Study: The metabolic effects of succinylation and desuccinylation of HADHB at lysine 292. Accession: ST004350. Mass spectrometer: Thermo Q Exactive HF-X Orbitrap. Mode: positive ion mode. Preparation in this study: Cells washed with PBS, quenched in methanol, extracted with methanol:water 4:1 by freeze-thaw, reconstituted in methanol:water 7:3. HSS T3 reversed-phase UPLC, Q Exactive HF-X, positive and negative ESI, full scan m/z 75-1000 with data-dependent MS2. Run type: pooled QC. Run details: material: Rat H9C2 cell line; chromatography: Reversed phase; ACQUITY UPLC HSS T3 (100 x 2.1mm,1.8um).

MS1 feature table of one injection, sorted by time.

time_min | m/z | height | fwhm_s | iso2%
5.14 | 295.111 | 2.4e6 | 4 | -
5.14 | 112.896 | 9.0e5 | 73 | -
5.16 | 572.212 | 1.3e6 | 7 | -
5.17 | 300.290 | 2.6e6 | 9 | -
5.17 | 510.193 | 1.8e6 | 3 | -
5.17 | 123.041 | 1.4e6 | 66 | -
5.17 | 206.136 | 1.2e6 | 6 | -
5.17 | 111.044 | 1.2e6 | 9 | -
5.17 | 307.510 | 7.2e5 | 11 | -
5.18 | 163.148 | 3.8e6 | 4 | -
5.18 | 181.158 | 3.4e6 | 4 | -
5.18 | 245.174 | 3.1e6 | 4 | -
5.18 | 237.148 | 2.7e6 | 7 | -
5.18 | 277.142 | 2.4e6 | 4 | -
5.18 | 208.169 | 2.4e6 | 3 | -
5.18 | 209.153 | 2.4e6 | 8 | -
5.18 | 255.158 | 2.2e6 | 8 | -
5.18 | 124.112 | 2.0e6 | 4 | -
5.18 | 173.133 | 1.5e6 | 4 | -
5.18 | 138.128 | 1.4e6 | 4 | -
5.18 | 364.175 | 1.3e6 | 4 | -
5.18 | 219.138 | 1.2e6 | 8 | -
5.18 | 191.143 | 1.2e6 | 10 | -
5.18 | 182.599 | 1.2e6 | 4 | -
5.18 | 469.846 | 1.2e6 | 4 | -
5.18 | 120.102 | 9.9e5 | 52 | -
5.18 | 308.279 | 9.6e5 | 70 | -
5.18 | 183.102 | 9.4e5 | 28 | -
5.18 | 156.138 | 9.3e5 | 21 | -
5.18 | 341.136 | 9.3e5 | 3 | -
5.18 | 295.191 | 8.8e5 | 9 | -
5.18 | 750.535 | 8.6e5 | 11 | -
5.18 | 684.198 | 8.5e5 | 49 | -
5.18 | 272.185 | 7.7e5 | 4 | -
5.19 | 180.175 | 9.8e6 | 4 | -
5.19 | 295.021 | 2.4e6 | 4 | -
5.19 | 227.164 | 2.4e6 | 4 | -
5.19 | 381.146 | 1.4e6 | 3 | -
5.19 | 239.164 | 1.4e6 | 10 | -
5.19 | 611.182 | 1.2e6 | 61 | -
5.19 | 81.045 | 7.9e5 | 35 | -
5.19 | 112.076 | 7.3e5 | 5 | -
5.19 | 89.009 | 7.2e5 | 7 | -
5.21 | 102.536 | 3.2e6 | 178 | -
5.21 | 188.107 | 2.5e6 | 4 | -
5.21 | 338.143 | 2.4e6 | 8 | -
5.21 | 174.092 | 1.9e6 | 4 | -
5.21 | 761.584 | 1.6e6 | 17 | -
5.21 | 592.220 | 1.5e6 | 8 | -
5.22 | 337.190 | 1.3e6 | 6 | -
5.22 | 253.180 | 1.2e6 | 34 | -
5.22 | 281.138 | 9.9e5 | 6 | -
5.22 | 642.761 | 8.9e5 | 5 | -
5.22 | 269.174 | 7.1e5 | 10 | -
5.23 | 734.562 | 1.6e6 | 17 | -
5.23 | 731.598 | 1.3e6 | 9 | -
5.23 | 328.176 | 1.2e6 | 10 | -
5.23 | 293.172 | 8.0e5 | 8 | -
5.23 | 724.523 | 7.9e5 | 16 | -
5.24 | 452.190 | 3.9e6 | 3 | -
5.24 | 216.160 | 3.5e6 | 4 | -
5.24 | 213.149 | 2.9e6 | 5 | -
5.24 | 235.131 | 2.5e6 | 6 | -
5.24 | 260.168 | 2.4e6 | 3 | -
5.24 | 215.983 | 9.9e5 | 72 | -
5.24 | 233.154 | 7.9e5 | 17 | -
5.24 | 258.206 | 7.7e5 | 5 | -
5.24 | 280.136 | 7.4e5 | 5 | -
5.26 | 560.244 | 8.3e6 | 4 | -
5.26 | 230.175 | 3.8e6 | 5 | -
5.26 | 137.096 | 1.6e6 | 14 | -
5.26 | 562.241 | 8.9e5 | 5 | -
5.26 | 352.306 | 7.3e5 | 20 | -
5.27 | 111.519 | 1.8e6 | 71 | -
5.27 | 180.138 | 1.3e6 | 3 | -
5.29 | 219.101 | 3.3e6 | 4 | -
5.29 | 195.065 | 3.1e6 | 10 | -
5.31 | 232.190 | 6.0e6 | 4 | -
5.31 | 558.228 | 4.3e6 | 4 | -
5.31 | 230.211 | 1.6e6 | 3 | -
5.31 | 184.169 | 1.5e6 | 4 | -
5.31 | 346.204 | 1.5e6 | 8 | -
5.31 | 253.162 | 1.2e6 | 7 | -
5.31 | 479.189 | 9.7e5 | 8 | -
5.31 | 151.075 | 9.2e5 | 7 | -
5.32 | 340.195 | 5.1e6 | 13 | -
5.32 | 802.373 | 1.3e6 | 3 | -
5.32 | 180.102 | 1.2e6 | 5 | -
5.32 | 807.501 | 1.2e6 | 6 | -
5.32 | 277.128 | 1.2e6 | 5 | -
5.32 | 789.621 | 7.8e5 | 14 | -
5.33 | 813.505 | 9.2e5 | 8 | -
5.34 | 151.148 | 1.2e6 | 5 | -
5.36 | 524.207 | 6.6e6 | 5 | -
5.36 | 292.153 | 6.6e6 | 4 | -
5.36 | 147.081 | 1.3e6 | 5 | -
5.36 | 269.156 | 8.7e5 | 8 | -
5.37 | 214.181 | 5.0e6 | 9 | -
5.37 | 222.112 | 8.6e5 | 6 | -
5.38 | 261.112 | 5.4e6 | 4 | -
5.38 | 490.260 | 2.2e6 | 8 | -
5.38 | 275.127 | 2.1e6 | 5 | -
5.38 | 286.959 | 1.7e6 | 4 | -
5.38 | 293.139 | 1.7e6 | 4 | -
5.38 | 284.960 | 1.6e6 | 3 | -
5.38 | 310.164 | 1.5e6 | 19 | -
5.38 | 247.133 | 1.3e6 | 7 | -
5.38 | 243.101 | 1.1e6 | 5 | -
5.38 | 313.195 | 8.9e5 | 5 | -
5.38 | 229.125 | 7.1e5 | 3 | -
5.39 | 306.170 | 2.5e6 | 4 | -
5.39 | 751.551 | 8.9e5 | 7 | -
5.39 | 249.148 | 8.4e5 | 26 | -
5.39 | 233.657 | 7.4e5 | 7 | -
5.41 | 213.143 | 9.6e6 | 10 | -
5.41 | 267.160 | 2.9e6 | 8 | -
5.41 | 302.306 | 2.1e6 | 8 | -
5.41 | 233.118 | 2.1e6 | 6 | -
5.41 | 301.010 | 2.0e6 | 4 | -
5.41 | 396.149 | 1.8e6 | 4 | -
5.41 | 217.159 | 7.4e5 | 8 | -
5.42 | 163.075 | 7.3e6 | 4 | -
5.42 | 425.278 | 4.2e6 | 11 | -
5.42 | 145.065 | 3.6e6 | 6 | -
5.42 | 133.065 | 2.7e6 | 5 | -
5.42 | 135.081 | 2.7e6 | 6 | -
5.42 | 243.207 | 1.1e6 | 4 | -
5.42 | 735.576 | 9.0e5 | 7 | -
5.42 | 332.188 | 8.3e5 | 10 | -
5.43 | 219.101 | 2.6e6 | 4 | -
5.43 | 342.173 | 1.8e6 | 5 | -
5.43 | 118.047 | 1.3e6 | 15 | -
5.43 | 217.106 | 1.0e6 | 36 | -
5.43 | 153.091 | 9.3e5 | 19 | -
5.44 | 177.127 | 3.2e6 | 5 | -
5.44 | 368.300 | 2.9e6 | 10 | -
5.44 | 268.153 | 2.5e6 | 4 | -
5.44 | 239.164 | 1.6e6 | 16 | -
5.44 | 289.238 | 1.2e6 | 8 | -
5.44 | 373.255 | 1.1e6 | 15 | -
5.46 | 348.312 | 2.3e6 | 8 | -
5.46 | 91.505 | 1.9e6 | 74 | -
5.46 | 746.567 | 1.2e6 | 18 | -
5.46 | 261.206 | 1.2e6 | 11 | -
5.46 | 282.152 | 1.1e6 | 10 | -
5.47 | 362.181 | 2.7e6 | 5 | -
5.47 | 281.138 | 1.2e6 | 5 | -
5.47 | 165.091 | 8.3e5 | 13 | -
5.47 | 341.278 | 8.0e5 | 3 | -
5.48 | 359.287 | 7.3e6 | 4 | -
5.48 | 258.221 | 5.2e6 | 10 | -
5.48 | 276.233 | 4.9e6 | 10 | -
5.48 | 345.155 | 4.0e6 | 4 | -
5.48 | 224.092 | 2.2e6 | 6 | -
5.48 | 395.308 | 2.0e6 | 5 | -
5.48 | 511.296 | 1.1e6 | 3 | -
5.48 | 243.159 | 1.0e6 | 9 | -
5.48 | 113.096 | 1.0e6 | 6 | -
5.48 | 120.102 | 1.0e6 | 17 | -
5.48 | 348.071 | 7.2e5 | 9 | -
5.49 | 168.138 | 6.4e6 | 5 | -
5.49 | 761.593 | 2.9e6 | 13 | -
5.49 | 592.220 | 2.7e6 | 4 | -
5.49 | 459.265 | 9.9e5 | 7 | -
5.49 | 760.410 | 7.9e5 | 6 | -
5.51 | 333.263 | 2.5e6 | 8 | -
5.51 | 604.324 | 1.7e6 | 14 | -
5.51 | 111.541 | 8.9e5 | 9 | -
5.51 | 304.285 | 7.9e5 | 5 | -
5.51 | 368.264 | 7.6e5 | 5 | -
5.52 | 361.178 | 2.8e6 | 7 | -
5.52 | 760.128 | 1.5e6 | 13 | -
5.52 | 217.979 | 7.5e5 | 7 | -
5.53 | 412.325 | 2.7e6 | 11 | -
5.53 | 300.290 | 2.3e6 | 12 | -
5.53 | 149.132 | 1.7e6 | 14 | -
5.53 | 225.185 | 1.1e6 | 9 | -
5.53 | 431.206 | 1.0e6 | 13 | -
5.53 | 396.147 | 8.7e5 | 3 | -
5.53 | 308.279 | 7.3e5 | 8 | -
5.54 | 230.136 | 2.7e6 | 14 | -
5.54 | 258.206 | 1.8e6 | 4 | -
5.54 | 240.196 | 1.7e6 | 4 | -
5.54 | 185.154 | 1.4e6 | 8 | -
5.54 | 590.203 | 1.3e6 | 4 | -
5.54 | 289.237 | 1.3e6 | 5 | -
5.54 | 783.571 | 1.1e6 | 6 | -
5.56 | 322.258 | 5.4e6 | 10 | -
5.56 | 305.232 | 5.1e6 | 6 | -
5.56 | 292.207 | 3.7e6 | 10 | -
5.56 | 263.128 | 3.3e6 | 5 | -
5.56 | 245.116 | 3.2e6 | 5 | -
5.56 | 338.143 | 3.2e6 | 5 | -
5.56 | 327.214 | 2.2e6 | 11 | -
5.56 | 95.044 | 1.7e6 | 94 | -
5.56 | 293.209 | 1.7e6 | 9 | -
5.56 | 307.247 | 1.6e6 | 6 | -
5.56 | 701.562 | 1.4e6 | 10 | -
5.56 | 167.143 | 1.4e6 | 9 | -
5.56 | 217.122 | 1.2e6 | 5 | -
